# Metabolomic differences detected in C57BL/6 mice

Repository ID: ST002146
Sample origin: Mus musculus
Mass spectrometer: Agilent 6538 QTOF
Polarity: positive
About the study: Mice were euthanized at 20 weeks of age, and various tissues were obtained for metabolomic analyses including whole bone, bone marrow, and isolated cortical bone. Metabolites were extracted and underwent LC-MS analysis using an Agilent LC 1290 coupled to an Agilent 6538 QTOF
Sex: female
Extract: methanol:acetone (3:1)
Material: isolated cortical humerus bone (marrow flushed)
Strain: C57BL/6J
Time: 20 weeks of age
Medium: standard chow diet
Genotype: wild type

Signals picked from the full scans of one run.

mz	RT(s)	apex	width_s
198.909	856	2.0e3	37
301.134	856	1.4e3	11
126.965	857	1.4e3	31
218.915	858	1.5e3	31
158.972	860	2.2e3	35
137.106	864	2.3e3	19
282.902	865	1.5e3	40
114.914	867	2.3e3	7
126.124	867	2.0e3	65
109.099	868	1.4e3	11
215.124	871	1.6e3	14
288.918	871	1.5e3	10
126.957	872	1.9e3	11
217.103	875	4.1e3	19
120.964	875	2.7e3	20
226.948	876	1.7e3	8
166.128	879	1.8e3	23
126.961	880	2.1e3	11
141.953	883	2.0e3	33
288.918	884	2.1e3	25
301.134	884	2.1e3	26
102.951	884	1.8e3	8
114.914	886	2.5e3	18
305.154	886	1.7e3	116
110.941	886	1.7e3	33
198.909	888	1.7e3	29
217.097	891	3.9e3	26
220.932	892	1.7e3	34
226.948	892	1.6e3	14
160.176	895	1.5e3	37
102.951	896	1.5e3	27
110.941	898	1.5e3	8
114.914	899	1.8e3	8
205.905	902	2.4e3	72
215.119	902	2.2e3	97
141.957	902	1.4e3	8
123.962	905	2.5e3	8
161.977	905	2.2e3	76
120.964	909	2.6e3	44
204.889	910	1.4e3	12
204.884	913	1.6e3	98
217.103	914	4.0e3	23
120.964	916	2.6e3	44
285.271	917	1.9e3	27
141.957	918	2.1e3	18
137.106	920	2.5e3	80
285.276	921	2.2e3	23
150.123	922	2.6e3	53
245.095	925	1.5e3	31
158.976	926	1.8e3	20
152.901	928	1.4e3	59
217.097	929	4.2e3	25
141.953	929	2.8e3	33
126.961	929	1.5e3	10
102.951	931	1.8e3	15
111.940	931	1.7e3	31
262.918	931	1.5e3	45
220.880	933	1.7e3	20
164.925	935	1.7e3	8
305.148	935	1.6e3	20
226.948	936	2.1e3	38
193.991	936	1.9e3	18
198.909	936	1.8e3	104
126.965	936	1.4e3	16
226.901	937	1.8e3	56
294.896	937	1.8e3	22
158.972	937	1.7e3	26
353.256	937	1.5e3	11
218.915	937	1.4e3	68
148.110	939	1.5e3	53
128.948	939	1.4e3	31
150.127	939	1.4e3	7
285.276	941	2.4e3	11
184.883	941	1.5e3	22
99.998	943	1.6e3	14
138.101	944	5.2e3	10
126.961	946	2.0e3	15
120.964	950	2.1e3	16
305.148	950	1.6e3	11
217.103	952	4.8e3	22
220.932	952	1.8e3	18
139.002	954	1.5e3	12
146.077	954	1.4e3	46
217.097	956	3.6e3	38
285.276	958	2.8e3	12
305.154	958	1.6e3	11
161.981	961	2.1e3	14
231.900	961	1.9e3	7
250.174	965	1.6e3	19
217.103	966	3.9e3	16
162.916	966	2.3e3	20
110.941	966	2.0e3	30
205.900	966	1.9e3	23
240.953	966	1.7e3	16
138.101	967	6.0e3	16
141.953	967	1.8e3	11
305.148	967	1.4e3	7
137.102	969	1.5e3	11
193.991	969	1.4e3	15
111.943	971	1.7e3	22
